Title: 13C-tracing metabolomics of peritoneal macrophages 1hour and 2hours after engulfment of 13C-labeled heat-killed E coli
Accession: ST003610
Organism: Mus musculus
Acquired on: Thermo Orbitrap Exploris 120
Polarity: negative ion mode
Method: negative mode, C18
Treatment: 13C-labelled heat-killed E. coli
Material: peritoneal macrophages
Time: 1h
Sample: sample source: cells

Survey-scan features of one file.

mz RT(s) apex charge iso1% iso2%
794.548 132 2.0e5 - - -
97.579 132 1.8e5 - - -
373.278 132 1.5e5 - - -
779.566 132 1.5e5 - - -
71.014 132 1.1e5 - - -
403.325 132 5.8e5 - - -
547.422 132 5.8e5 - - -
408.269 132 5.8e5 - - -
307.205 132 3.4e5 - - -
821.546 132 2.8e5 - - -
345.283 132 2.7e5 - - -
549.383 132 2.0e5 - - -
845.634 132 1.7e5 - - -
76.300 132 1.7e5 - - -
297.280 132 1.7e5 - - -
569.282 132 1.6e5 - - -
398.258 132 1.5e5 - - -
481.302 132 4.6e5 - - -
780.592 132 4.2e5 - - -
528.273 132 3.0e5 - - -
515.235 132 2.6e5 - - -
853.615 132 2.4e5 - - -
83.025 132 1.5e5 - - -
845.567 132 1.5e5 - - -
677.449 133 3.7e5 - - -
455.268 133 2.9e5 - - -
295.228 133 2.7e5 - - -
427.201 133 1.2e5 - - -
381.195 133 5.7e5 - - -
387.294 133 3.7e5 - - -
378.302 133 3.0e5 - - -
551.362 133 2.6e5 - - -
461.349 133 2.5e5 - - -
475.381 133 2.4e5 - - -
522.390 133 2.3e5 - - -
595.370 133 2.0e5 - - -
147.959 133 1.7e5 - - -
795.531 133 1.6e5 - - -
94.925 133 1.3e5 - - -
239.165 133 1.3e5 - - -
457.212 133 4.1e5 - - -
479.118 133 3.6e5 - - -
283.228 133 1.8e5 - - -
307.200 134 5.5e5 - - -
412.171 134 4.6e5 - - -
779.517 134 2.2e5 - - -
409.271 134 1.5e5 - - -
91.305 134 1.3e5 - - -
267.196 134 1.2e5 - - -
368.219 134 5.8e5 - - -
378.294 134 5.4e5 - - -
363.185 134 4.9e5 - - -
536.406 134 3.9e5 - - -
688.581 134 3.7e5 - - -
93.824 134 2.1e5 - - -
844.606 134 4.4e5 - - -
794.528 134 3.8e5 - - -
539.326 134 3.7e5 - - -
604.462 134 3.3e5 - - -
614.358 134 2.9e5 - - -
375.273 134 2.4e5 - - -
809.517 134 2.2e5 - - -
586.532 134 2.2e5 - - -
377.273 134 1.8e5 - - -
793.557 134 1.8e5 - - -
830.587 134 1.7e5 - - -
593.390 134 1.7e5 - - -
368.226 134 1.2e5 - - -
779.590 134 5.5e5 - - -
818.548 134 5.5e5 1 80 -
471.264 134 3.9e5 - - -
580.360 134 3.1e5 - - -
612.386 134 2.4e5 - - -
777.563 134 2.3e5 - - -
348.203 134 2.2e5 - - -
248.973 134 1.7e5 - - -
443.178 134 1.5e5 - - -
792.576 135 6.0e5 1 48 -
618.485 135 5.2e5 - - -
121.030 135 2.3e5 - - -
369.267 135 2.1e5 - - -
331.284 135 2.1e5 - - -
427.190 135 2.0e5 - - -
418.344 135 3.9e5 - - -
166.994 135 3.6e5 - - -
405.286 135 3.5e5 - - -
527.450 135 3.1e5 - - -
561.438 135 2.6e5 - - -
534.354 135 3.5e5 - - -
197.155 135 2.9e5 - - -
641.573 135 2.6e5 - - -
817.502 135 2.6e5 - - -
716.523 135 2.5e5 - - -
759.501 135 2.2e5 - - -
319.228 135 2.1e5 - - -
305.216 135 1.7e5 - - -
482.305 135 1.4e5 - - -
341.270 135 4.2e5 - - -
248.582 135 2.6e5 - - -
227.202 135 2.4e5 - - -
864.576 135 1.8e5 - - -
596.348 135 1.8e5 - - -
428.185 135 1.7e5 - - -
433.167 136 4.7e5 - - -
307.205 136 3.1e5 - - -
808.513 136 3.0e5 - - -
402.141 136 2.5e5 - - -
619.480 136 2.3e5 - - -
881.518 136 2.3e5 - - -
343.181 136 1.5e5 - - -
758.498 136 5.1e5 - - -
776.560 136 4.7e5 - - -
784.513 136 4.6e5 - - -
782.498 136 3.9e5 1 57 -
305.192 136 3.5e5 - - -
867.518 136 3.3e5 - - -
773.634 136 3.0e5 - - -
365.250 136 2.6e5 - - -
135.971 136 2.4e5 - - -
389.264 136 2.2e5 - - -
72.993 136 1.8e5 - - -
521.219 136 6.1e5 - - -
469.293 136 5.9e5 - - -
611.384 136 5.5e5 - - -
585.528 136 5.0e5 - - -
411.234 136 3.6e5 - - -
871.691 136 3.5e5 1 70 -
236.096 136 3.5e5 - - -
611.329 136 3.4e5 - - -
395.239 136 3.2e5 - - -
523.217 136 2.9e5 - - -
439.256 136 2.2e5 - - -
97.327 136 2.2e5 - - -
413.231 136 2.1e5 - - -
732.482 136 2.0e5 - - -
358.296 136 1.8e5 - - -
379.235 136 1.3e5 - - -
527.254 137 4.4e5 - - -
285.244 137 3.9e5 - - -
613.033 137 3.4e5 - - -
129.056 137 2.3e5 - - -
461.349 137 1.8e5 - - -
516.391 137 1.7e5 - - -
91.316 137 1.6e5 - - -
717.527 137 1.3e5 - - -
491.360 137 4.4e5 - - -
343.177 137 3.9e5 - - -
415.211 137 3.1e5 - - -
65.014 137 3.0e5 - - -
493.188 137 1.9e5 - - -
177.913 137 1.6e5 - - -
435.164 137 3.2e5 - - -
89.024 137 2.3e5 - - -
390.295 137 2.2e5 - - -
123.902 137 2.2e5 - - -
423.145 137 1.9e5 - - -
791.543 137 1.7e5 - - -
710.973 137 1.7e5 - - -
381.241 137 3.5e5 - - -
365.249 137 3.3e5 - - -
365.278 137 3.0e5 - - -
389.346 137 2.9e5 - - -
725.995 137 2.5e5 - - -
545.264 137 2.4e5 - - -
444.261 137 2.2e5 - - -
299.259 137 2.2e5 - - -
769.558 137 2.1e5 - - -
363.274 137 2.0e5 - - -
173.046 137 1.2e5 - - -
540.329 137 1.1e5 - - -
413.083 138 3.6e5 - - -
233.155 138 3.5e5 - - -
686.468 138 2.6e5 - - -
678.451 138 2.3e5 - - -
848.649 138 1.6e5 - - -
202.076 138 1.6e5 - - -
421.156 138 1.5e5 - - -
369.269 138 3.6e5 - - -
869.534 138 3.6e5 - - -
790.553 138 2.9e5 - - -
340.203 138 2.2e5 - - -
599.508 138 1.8e5 - - -
672.958 138 1.6e5 2 90 -
71.014 138 1.5e5 - - -
146.997 138 1.3e5 - - -
97.579 138 1.6e5 - - -
881.518 138 4.2e5 1 55 -
330.292 138 3.5e5 - - -
790.539 138 3.1e5 - - -
345.174 138 2.5e5 - - -
408.269 139 5.3e5 - - -
369.268 139 3.7e5 - - -
166.040 139 2.4e5 - - -
161.022 139 2.1e5 - - -
587.355 139 1.7e5 - - -
248.973 139 1.6e5 - - -
475.381 139 1.6e5 - - -
724.522 139 1.5e5 - - -
227.202 139 1.3e5 - - -
128.010 139 4.3e5 - - -
